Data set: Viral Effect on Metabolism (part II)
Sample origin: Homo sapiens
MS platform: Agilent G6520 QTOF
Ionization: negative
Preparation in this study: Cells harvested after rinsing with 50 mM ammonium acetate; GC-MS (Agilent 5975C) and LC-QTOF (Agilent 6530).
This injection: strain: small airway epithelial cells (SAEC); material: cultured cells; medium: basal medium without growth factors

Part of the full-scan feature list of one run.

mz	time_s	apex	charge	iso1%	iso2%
293.178	10	1.2e3	-	-	-
237.090	11	2.5e3	-	-	-
235.045	11	1.4e3	-	-	-
174.960	12	1.4e3	-	-	-
250.034	12	1.1e3	-	-	-
287.102	14	1.4e3	-	-	-
194.983	14	1.1e3	-	-	-
174.957	17	1.5e3	-	-	-
234.999	19	1.1e3	-	-	-
312.987	20	1.3e3	-	-	-
220.067	20	1.3e3	-	-	-
188.938	24	1.1e3	-	-	-
262.075	27	1.8e3	-	-	-
307.015	27	1.7e3	-	-	-
432.264	28	1.2e3	-	-	-
194.986	28	1.1e3	-	-	-
269.045	29	1.5e3	-	-	-
287.099	29	1.3e3	-	-	-
594.960	30	1.5e3	-	-	-
196.997	31	1.1e3	-	-	-
327.017	32	1.5e3	-	-	-
173.958	33	1.6e3	-	-	-
237.089	34	1.1e3	-	-	-
233.002	35	1.7e3	-	-	-
594.965	36	1.5e3	-	-	-
344.989	36	1.1e3	-	-	-
194.984	39	1.2e3	-	-	-
237.093	39	1.2e3	-	-	-
352.858	39	1.1e3	-	-	-
178.047	39	1.1e3	-	-	-
956.972	42	2.7e3	-	-	-
305.027	42	1.1e3	-	-	-
1036.021	42	1.1e3	-	-	-
994.033	42	1.1e3	-	-	-
311.168	43	2.3e3	1	22	-
345.091	43	1.5e3	-	-	-
293.176	43	1.2e3	-	-	-
210.922	43	1.2e3	-	-	-
265.025	45	1.2e3	-	-	-
419.238	45	1.2e3	-	-	-
941.004	46	1.2e3	-	-	-
285.265	47	1.2e3	-	-	-
174.956	49	1.6e3	-	-	-
156.952	49	1.2e3	-	-	-
165.021	53	1.3e3	-	-	-
265.026	54	1.5e3	-	-	-
327.018	54	1.5e3	-	-	-
271.019	54	1.5e3	-	-	-
194.986	55	1.2e3	-	-	-
325.185	56	1.5e3	-	-	-
263.101	56	1.1e3	-	-	-
204.914	56	1.1e3	-	-	-
416.265	56	1.1e3	-	-	-
316.065	57	1.1e3	-	-	-
448.262	58	1.2e3	-	-	-
210.926	58	1.1e3	-	-	-
327.015	59	1.7e3	-	-	-
271.023	60	1.4e3	-	-	-
237.093	60	1.1e3	-	-	-
121.028	61	1.8e3	-	-	-
263.041	62	3.0e3	-	-	-
174.957	62	1.4e3	-	-	-
257.046	62	1.2e3	-	-	-
265.028	62	1.2e3	-	-	-
262.075	63	1.4e3	-	-	-
341.025	63	1.3e3	-	-	-
291.101	65	1.5e3	-	-	-
287.101	65	1.5e3	-	-	-
258.923	65	1.1e3	-	-	-
334.143	68	1.3e3	-	-	-
217.004	68	1.1e3	-	-	-
352.037	69	1.5e3	-	-	-
366.052	72	1.1e3	-	-	-
210.921	73	1.3e3	-	-	-
244.986	73	1.2e3	-	-	-
307.012	76	1.8e3	-	-	-
271.015	76	1.5e3	-	-	-
397.137	76	1.2e3	-	-	-
263.099	76	1.0e3	-	-	-
156.949	76	1.0e3	-	-	-
277.050	77	1.1e3	-	-	-
233.002	78	1.7e3	-	-	-
204.913	78	1.2e3	-	-	-
293.179	79	1.2e3	-	-	-
248.053	81	1.7e3	-	-	-
194.938	82	1.7e3	-	-	-
341.028	82	1.5e3	-	-	-
215.036	83	2.2e3	-	-	-
165.022	83	1.2e3	-	-	-
334.143	84	1.1e3	-	-	-
248.050	85	2.0e3	-	-	-
594.963	85	1.5e3	-	-	-
416.267	85	1.4e3	-	-	-
330.982	86	2.6e3	-	-	-
230.991	87	3.3e3	-	-	-
196.997	87	1.3e3	-	-	-
176.984	87	1.3e3	-	-	-
312.984	87	1.2e3	-	-	-
263.104	88	1.1e3	-	-	-
248.053	89	1.9e3	-	-	-
325.184	91	1.7e3	-	-	-
269.043	91	1.6e3	-	-	-
204.910	91	1.1e3	-	-	-
265.028	93	1.5e3	-	-	-
594.958	93	1.5e3	-	-	-
312.988	94	1.1e3	-	-	-
327.014	96	1.6e3	-	-	-
286.911	96	1.1e3	-	-	-
347.012	98	1.4e3	-	-	-
388.814	98	1.2e3	-	-	-
574.488	99	2.7e3	1	39	31
165.033	99	1.1e3	-	-	-
538.517	99	1.1e3	-	-	-
242.175	100	2.1e3	-	-	-
380.977	100	1.6e3	-	-	-
599.501	100	1.5e3	1	40	-
205.160	100	1.1e3	-	-	-
242.178	101	2.1e3	-	-	-
373.294	101	1.4e3	-	-	-
596.524	101	1.2e3	-	-	-
343.169	101	1.2e3	-	-	-
219.175	102	3.5e3	-	-	-
287.100	102	1.3e3	-	-	-
415.306	102	1.2e3	-	-	-
293.178	103	1.1e3	-	-	-
804.588	104	2.6e3	-	-	-
752.540	105	1.9e3	-	-	-
781.476	106	3.1e3	1	58	-
564.341	106	2.9e3	-	-	-
263.103	106	2.5e3	-	-	-
361.191	106	2.2e3	-	-	-
633.391	106	2.2e3	-	-	-
494.293	106	2.0e3	-	-	-
773.466	106	1.9e3	-	-	-
623.372	106	1.9e3	-	-	-
565.330	106	1.9e3	-	-	-
539.312	106	1.6e3	-	-	-
409.205	106	1.4e3	-	-	-
428.267	106	1.4e3	-	-	-
629.360	106	1.4e3	-	-	-
639.373	106	1.3e3	-	-	-
521.297	106	1.2e3	-	-	-
606.344	106	1.2e3	-	-	-
651.387	106	1.2e3	-	-	-
588.335	106	1.1e3	-	-	-
609.355	107	3.5e3	-	-	-
291.102	107	3.5e3	-	-	-
391.238	107	2.7e3	-	-	-
377.188	107	2.3e3	-	-	-
318.148	107	2.1e3	-	-	-
757.441	107	2.0e3	-	-	-
738.499	107	2.0e3	-	-	-
531.286	107	1.9e3	-	-	-
237.090	107	1.9e3	-	-	-
783.451	107	1.8e3	-	-	-
444.257	107	1.8e3	-	-	-
665.359	107	1.8e3	-	-	-
733.536	107	1.7e3	-	-	-
420.248	107	1.7e3	-	-	-
636.360	107	1.5e3	-	-	-
392.239	107	1.5e3	-	-	-
775.434	107	1.5e3	-	-	-
261.127	107	1.5e3	-	-	-
566.316	107	1.4e3	-	-	-
557.320	107	1.4e3	-	-	-
622.342	107	1.4e3	-	-	-
593.337	107	1.3e3	-	-	-
498.266	107	1.3e3	-	-	-
366.154	107	1.3e3	-	-	-
541.296	107	1.2e3	-	-	-
798.490	107	1.2e3	-	-	-
548.296	107	1.2e3	-	-	-
493.293	107	1.1e3	-	-	-
489.294	108	3.5e3	1	50	54
351.095	108	3.4e3	1	29	-
663.358	108	3.2e3	-	-	-
334.145	108	2.9e3	-	-	-
735.533	108	2.8e3	-	-	-
737.532	108	2.8e3	-	-	-
463.285	108	2.7e3	-	-	-
661.373	108	2.7e3	1	60	-
503.278	108	2.5e3	-	-	-
476.317	108	2.5e3	-	-	-
616.467	108	2.5e3	-	-	-
529.289	108	2.4e3	-	-	-
583.349	108	2.3e3	-	-	-
404.232	108	2.3e3	-	-	-
262.076	108	2.2e3	-	-	-
556.324	108	2.0e3	-	-	-
637.355	108	1.9e3	-	-	-
495.285	108	1.8e3	-	-	-
430.249	108	1.8e3	-	-	-
271.021	108	1.8e3	-	-	-
486.259	108	1.8e3	-	-	-
457.278	108	1.7e3	-	-	-
431.183	108	1.6e3	-	-	-
500.266	108	1.6e3	-	-	-
618.344	108	1.6e3	-	-	-
543.298	108	1.6e3	-	-	-
497.279	108	1.6e3	-	-	-
574.311	108	1.6e3	-	-	-
593.325	108	1.6e3	-	-	-
621.352	108	1.5e3	-	-	-
289.074	108	1.5e3	-	-	-
528.279	108	1.5e3	-	-	-
504.278	108	1.5e3	-	-	-
563.350	108	1.5e3	-	-	-
584.343	108	1.4e3	-	-	-
689.362	108	1.4e3	-	-	-
650.415	108	1.4e3	-	-	-
619.343	108	1.4e3	-	-	-
234.050	108	1.3e3	-	-	-
750.543	108	1.2e3	-	-	-
549.288	108	1.2e3	-	-	-
580.351	108	1.2e3	-	-	-
316.063	108	1.2e3	-	-	-
544.300	108	1.1e3	-	-	-
306.152	108	1.1e3	-	-	-
347.085	108	1.1e3	-	-	-
679.362	108	1.1e3	-	-	-
626.371	108	1.1e3	-	-	-
174.059	109	3.5e3	-	-	-
591.337	109	3.5e3	-	-	-
418.253	109	2.9e3	-	-	-
220.066	109	2.8e3	-	-	-
474.263	109	2.5e3	-	-	-
462.276	109	2.5e3	-	-	-
472.256	109	2.4e3	-	-	-
345.089	109	2.0e3	-	-	-
132.996	109	1.7e3	-	-	-
699.462	109	1.7e3	-	-	-
501.280	109	1.6e3	-	-	-
419.248	109	1.6e3	-	-	-
530.292	109	1.5e3	-	-	-
514.287	109	1.5e3	-	-	-
469.266	109	1.5e3	-	-	-
545.294	109	1.4e3	-	-	-
537.326	109	1.4e3	-	-	-
689.372	109	1.3e3	-	-	-
327.017	109	1.3e3	-	-	-
289.117	109	1.3e3	-	-	-
369.102	109	1.3e3	-	-	-
690.375	109	1.3e3	-	-	-
554.332	109	1.3e3	-	-	-
232.923	109	1.2e3	-	-	-
317.093	109	1.2e3	-	-	-
454.241	109	1.2e3	-	-	-
688.385	109	1.2e3	-	-	-
286.047	109	1.1e3	-	-	-
464.277	109	1.1e3	-	-	-
582.366	110	3.5e3	-	-	-
517.282	110	2.9e3	-	-	-
388.135	110	2.5e3	-	-	-
599.376	110	2.5e3	-	-	-
345.093	110	2.5e3	-	-	-
592.331	110	2.3e3	-	-	-
304.169	110	2.3e3	-	-	-
488.276	110	2.2e3	-	-	-
665.338	110	2.0e3	-	-	-
625.392	110	2.0e3	-	-	-
617.357	110	1.9e3	-	-	-
365.229	110	1.8e3	-	-	-
514.296	110	1.6e3	-	-	-
538.326	110	1.6e3	-	-	-
499.282	110	1.4e3	-	-	-
455.119	110	1.2e3	-	-	-
116.999	110	1.2e3	-	-	-
540.328	110	1.1e3	-	-	-
736.530	111	3.1e3	-	-	-
138.942	111	2.8e3	-	-	-
188.940	111	2.7e3	-	-	-
257.045	111	2.3e3	-	-	-
610.352	111	1.6e3	-	-	-
406.245	111	1.6e3	-	-	-
477.322	111	1.5e3	-	-	-
603.345	111	1.4e3	-	-	-
805.592	111	1.3e3	-	-	-
519.292	111	1.2e3	-	-	-
235.112	111	1.2e3	-	-	-
533.275	111	1.1e3	-	-	-
847.591	112	2.5e3	1	51	-
505.276	112	1.5e3	-	-	-
734.533	113	3.3e3	-	-	-
470.256	113	3.0e3	-	-	-
489.286	113	3.0e3	-	-	-
599.500	113	2.8e3	1	48	-
204.913	113	2.6e3	-	-	-
515.290	113	2.4e3	-	-	-
176.983	113	2.1e3	-	-	-
571.469	113	1.9e3	-	-	-
450.318	113	1.6e3	-	-	-
134.976	113	1.3e3	-	-	-
546.458	114	1.9e3	1	40	-
513.295	114	1.9e3	-	-	-
347.214	114	1.8e3	-	-	-
601.513	114	1.7e3	1	52	-
624.405	114	1.6e3	-	-	-
570.465	115	3.0e3	-	-	-
435.283	115	2.6e3	-	-	-
476.329	115	2.3e3	-	-	-
738.512	115	1.4e3	-	-	-
194.939	115	1.4e3	-	-	-
425.293	115	1.4e3	-	-	-
456.261	115	1.1e3	-	-	-
457.283	116	1.4e3	-	-	-
545.449	116	1.2e3	-	-	-
598.526	117	1.3e3	-	-	-
421.140	117	1.3e3	-	-	-
682.584	117	1.2e3	-	-	-
537.341	118	1.1e3	-	-	-
544.447	119	2.0e3	-	-	-
391.251	119	1.5e3	-	-	-
511.317	120	1.2e3	-	-	-
171.007	120	1.0e3	-	-	-
134.975	121	1.1e3	-	-	-
474.229	122	2.4e3	-	-	-
313.079	122	2.1e3	-	-	-
407.054	122	1.3e3	-	-	-
369.276	123	1.5e3	-	-	-
413.197	123	1.4e3	-	-	-
239.063	124	2.8e3	-	-	-
223.027	124	2.6e3	-	-	-
242.176	124	2.4e3	-	-	-
415.323	124	1.9e3	-	-	-
359.169	124	1.5e3	-	-	-
594.509	124	1.1e3	-	-	-
165.040	125	2.8e3	-	-	-
510.486	125	2.5e3	1	36	-
225.086	125	2.1e3	-	-	-
463.301	125	1.8e3	-	-	-
279.124	125	1.7e3	-	-	-
381.072	125	1.3e3	-	-	-
375.307	125	1.3e3	-	-	-
508.471	126	3.4e3	1	42	-
343.321	126	3.4e3	1	25	-
223.074	126	2.3e3	-	-	-
265.252	126	1.9e3	-	-	-
385.162	126	1.6e3	-	-	-
344.170	126	1.6e3	-	-	-
313.274	126	1.3e3	-	-	-
447.192	126	1.3e3	-	-	-
299.117	126	1.2e3	-	-	-
403.338	126	1.1e3	-	-	-
266.102	126	1.1e3	-	-	-
265.110	127	3.4e3	-	-	-
401.319	128	2.3e3	-	-	-
387.307	129	1.3e3	-	-	-
373.290	130	2.1e3	1	37	-
401.323	130	2.1e3	-	-	-
329.157	130	1.8e3	-	-	-
359.164	130	1.5e3	-	-	-
599.518	130	1.4e3	-	-	-
145.051	130	1.3e3	-	-	-
749.170	130	1.2e3	-	-	-
282.251	130	1.1e3	-	-	-
421.048	130	1.1e3	-	-	-
179.056	131	3.5e3	-	-	-
415.317	131	1.6e3	-	-	-
365.097	131	1.5e3	-	-	-
352.855	131	1.4e3	-	-	-
308.294	131	1.4e3	-	-	-
338.335	131	1.2e3	-	-	-
763.164	131	1.2e3	-	-	-
373.295	132	2.4e3	1	33	-
135.047	132	2.4e3	-	-	-
598.537	132	2.0e3	-	-	-
1069.305	132	2.0e3	1	50	-
253.079	132	1.5e3	-	-	-
115.040	132	1.3e3	-	-	-
133.065	132	1.3e3	-	-	-
744.171	132	1.3e3	-	-	-
399.311	132	1.2e3	-	-	-
128.070	132	1.2e3	-	-	-
396.347	132	1.2e3	-	-	-
267.096	132	1.1e3	-	-	-
148.040	133	3.5e3	-	-	-
596.524	133	3.2e3	1	50	-
326.110	133	2.5e3	-	-	-
85.030	133	1.5e3	-	-	-
266.097	133	1.4e3	-	-	-
1085.278	133	1.3e3	1	57	-
388.814	133	1.3e3	-	-	-
483.134	133	1.2e3	-	-	-
149.049	133	1.1e3	-	-	-
166.050	134	2.9e3	-	-	-
253.082	134	2.0e3	-	-	-
386.816	135	1.5e3	-	-	-
757.156	135	1.3e3	-	-	-
212.076	136	1.5e3	-	-	-
354.853	136	1.3e3	-	-	-
151.055	136	1.1e3	-	-	-
138.020	137	1.2e3	-	-	-
529.161	137	1.1e3	-	-	-
217.029	138	2.9e3	-	-	-
972.602	138	2.5e3	-	-	-
762.559	138	2.2e3	-	-	-
181.071	138	2.1e3	-	-	-
1001.584	138	1.7e3	-	-	-
974.603	138	1.5e3	-	-	-
1029.609	138	1.4e3	-	-	-
